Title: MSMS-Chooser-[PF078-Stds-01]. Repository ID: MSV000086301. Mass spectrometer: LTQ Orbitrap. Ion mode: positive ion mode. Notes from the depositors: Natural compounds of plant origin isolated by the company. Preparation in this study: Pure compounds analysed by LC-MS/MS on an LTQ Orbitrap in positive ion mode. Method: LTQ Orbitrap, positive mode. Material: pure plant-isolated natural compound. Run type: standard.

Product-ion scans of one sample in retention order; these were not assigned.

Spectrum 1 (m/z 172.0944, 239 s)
(89.9403,12)
(94.0322,16)
(99.0037,3)
(107.9500,6)
(122.0192,14)
(130.9664,9)
(148.9769,27)
(150.0140,24)
(166.9059,3)
(172.0943,100)

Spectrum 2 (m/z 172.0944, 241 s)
(84.9598,3)
(89.9400,7)
(94.0324,15)
(107.9499,4)
(122.0190,10)
(125.9607,6)
(130.9662,13)
(148.9769,36)
(150.0138,17)
(172.0941,100)

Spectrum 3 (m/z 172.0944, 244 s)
(89.9402,10)
(92.0109,6)
(94.0326,18)
(107.9505,8)
(122.0191,13)
(125.9611,6)
(130.9665,11)
(148.9771,26)
(150.0141,25)
(172.0942,100)

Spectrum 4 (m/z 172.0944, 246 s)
(89.9402,9)
(94.0323,20)
(107.9506,7)
(122.0189,11)
(125.9613,4)
(130.9664,10)
(132.0029,6)
(148.9767,29)
(150.0138,15)
(172.0940,100)

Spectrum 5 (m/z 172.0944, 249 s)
(83.0285,3)
(89.9401,7)
(94.0324,19)
(107.9502,5)
(122.0189,11)
(125.9614,5)
(130.9664,7)
(148.9772,21)
(150.0139,16)
(172.0941,100)

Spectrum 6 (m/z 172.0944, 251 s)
(72.9380,3)
(84.9597,3)
(89.9401,7)
(94.0322,17)
(107.9505,4)
(122.0191,16)
(130.9660,9)
(148.9769,23)
(150.0137,13)
(172.0940,100)

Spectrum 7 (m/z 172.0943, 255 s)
(51.0234,3)
(89.9402,9)
(94.0327,25)
(118.9943,4)
(122.0190,8)
(130.9668,9)
(148.9768,29)
(150.0139,20)
(172.0944,100)

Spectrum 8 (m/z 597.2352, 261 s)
(98.9754,30)
(116.9858,7)
(131.9582,6)
(149.0955,7)
(401.8393,7)
(487.5149,7)
(491.2081,20)
(498.7253,6)
(509.2196,15)
(597.2346,100)

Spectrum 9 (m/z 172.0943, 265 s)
(84.9599,3)
(89.9403,6)
(94.0324,18)
(107.9506,5)
(122.0190,10)
(130.9666,5)
(132.0036,4)
(148.9767,15)
(150.0140,18)
(172.0942,100)

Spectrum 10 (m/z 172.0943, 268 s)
(89.9399,5)
(94.0322,18)
(107.9502,4)
(122.0191,9)
(128.9505,4)
(130.9662,5)
(148.9771,18)
(150.0138,18)
(157.9979,2)
(172.0942,100)

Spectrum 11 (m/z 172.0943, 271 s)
(89.9401,5)
(94.0322,14)
(94.9758,3)
(99.0033,3)
(107.9509,4)
(122.0188,7)
(130.9662,6)
(148.9769,15)
(150.0140,11)
(172.0942,100)

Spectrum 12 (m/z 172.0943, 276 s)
(84.9785,3)
(89.9403,3)
(94.0324,13)
(99.0036,3)
(122.0188,12)
(128.9504,3)
(130.9663,3)
(148.9768,12)
(150.0143,16)
(172.0940,100)

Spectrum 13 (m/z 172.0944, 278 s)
(89.9400,6)
(90.0397,3)
(94.0323,15)
(107.9498,3)
(122.0193,9)
(128.9505,3)
(130.9662,6)
(148.9768,11)
(150.0140,20)
(172.0940,100)

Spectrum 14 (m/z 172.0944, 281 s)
(89.9403,6)
(94.0323,16)
(95.0864,3)
(122.0190,11)
(128.9508,5)
(130.9654,5)
(148.9767,16)
(150.0140,12)
(172.0941,100)

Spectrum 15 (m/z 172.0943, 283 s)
(59.9497,3)
(89.9401,5)
(94.0322,19)
(122.0189,9)
(130.9663,5)
(148.9766,14)
(150.0140,14)
(172.0940,100)

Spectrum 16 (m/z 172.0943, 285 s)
(92.0040,4)
(94.0322,15)
(99.0038,3)
(122.0190,9)
(128.9506,4)
(130.9662,4)
(148.9769,11)
(150.0148,15)
(150.0250,3)
(172.0941,100)

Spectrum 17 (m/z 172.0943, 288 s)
(79.8755,3)
(92.0107,4)
(94.0271,3)
(94.0320,19)
(116.1563,4)
(122.0187,12)
(130.9664,4)
(148.9769,12)
(150.0139,18)
(172.0940,100)

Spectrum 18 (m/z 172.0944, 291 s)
(89.9403,3)
(94.0324,16)
(122.0189,7)
(130.9659,3)
(148.9771,10)
(150.0139,12)
(172.0942,100)

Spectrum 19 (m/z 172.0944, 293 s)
(94.0324,18)
(107.9501,4)
(122.0186,7)
(130.9662,4)
(148.9770,9)
(150.0141,13)
(167.9949,3)
(172.0940,100)

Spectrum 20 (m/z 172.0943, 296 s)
(76.0879,3)
(94.0322,15)
(122.0189,6)
(146.9612,3)
(148.9770,8)
(150.0137,15)
(172.0941,100)

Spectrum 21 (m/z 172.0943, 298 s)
(84.9602,5)
(94.0322,12)
(122.0190,9)
(146.9607,3)
(148.9767,11)
(150.0138,9)
(172.0939,100)

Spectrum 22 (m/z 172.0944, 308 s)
(89.0143,3)
(94.0321,15)
(97.8751,3)
(120.1225,3)
(122.0191,8)
(130.9666,4)
(144.9437,3)
(148.9770,6)
(150.0140,12)
(172.0940,100)

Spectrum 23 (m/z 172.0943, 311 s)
(92.0031,6)
(94.0323,17)
(107.9503,3)
(148.9764,5)
(150.0140,12)
(172.0942,100)

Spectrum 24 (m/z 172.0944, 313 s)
(94.0324,14)
(122.0187,3)
(148.9768,11)
(150.0144,7)
(172.0942,100)

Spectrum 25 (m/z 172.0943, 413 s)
(59.0608,6)
(85.0765,6)
(94.0320,11)
(113.1073,5)
(114.1105,5)
(126.1025,12)
(155.1364,6)
(172.0941,100)

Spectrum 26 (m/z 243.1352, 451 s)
(78.9435,7)
(81.0631,7)
(120.0558,16)
(134.0695,7)
(161.0821,85)
(179.0923,10)
(202.1085,100)
(220.1190,31)
(243.1353,19)

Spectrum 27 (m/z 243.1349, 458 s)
(119.9338,6)
(134.0717,6)
(161.0821,86)
(179.0928,8)
(202.1085,100)
(220.1189,32)
(243.1351,19)

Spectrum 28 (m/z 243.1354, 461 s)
(58.9324,4)
(78.0936,5)
(88.9198,5)
(120.0555,14)
(161.0820,100)
(187.1337,5)
(202.1083,100)
(202.8632,5)
(220.1189,31)
(243.1354,21)

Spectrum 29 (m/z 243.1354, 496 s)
(64.0210,5)
(79.0522,6)
(120.0559,6)
(161.0819,89)
(172.0312,6)
(179.0927,8)
(202.1083,100)
(220.1188,31)
(243.1349,26)

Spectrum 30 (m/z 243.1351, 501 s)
(81.0452,6)
(120.0554,5)
(120.1093,6)
(161.0820,100)
(163.7931,6)
(179.0926,18)
(202.1085,75)
(220.1185,31)
(221.1107,5)
(243.1344,17)

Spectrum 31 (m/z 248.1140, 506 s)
(90.9768,8)
(100.0755,6)
(101.0030,9)
(102.0913,5)
(107.9665,41)
(124.0866,100)
(125.0903,41)
(148.0869,5)
(149.0905,5)
(187.1444,5)

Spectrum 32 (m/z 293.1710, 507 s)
(84.9601,49)
(158.9274,28)
(169.8816,29)
(204.8947,26)
(230.8740,71)
(232.9281,61)
(250.9388,43)
(270.8681,28)
(288.8791,63)
(293.1704,100)
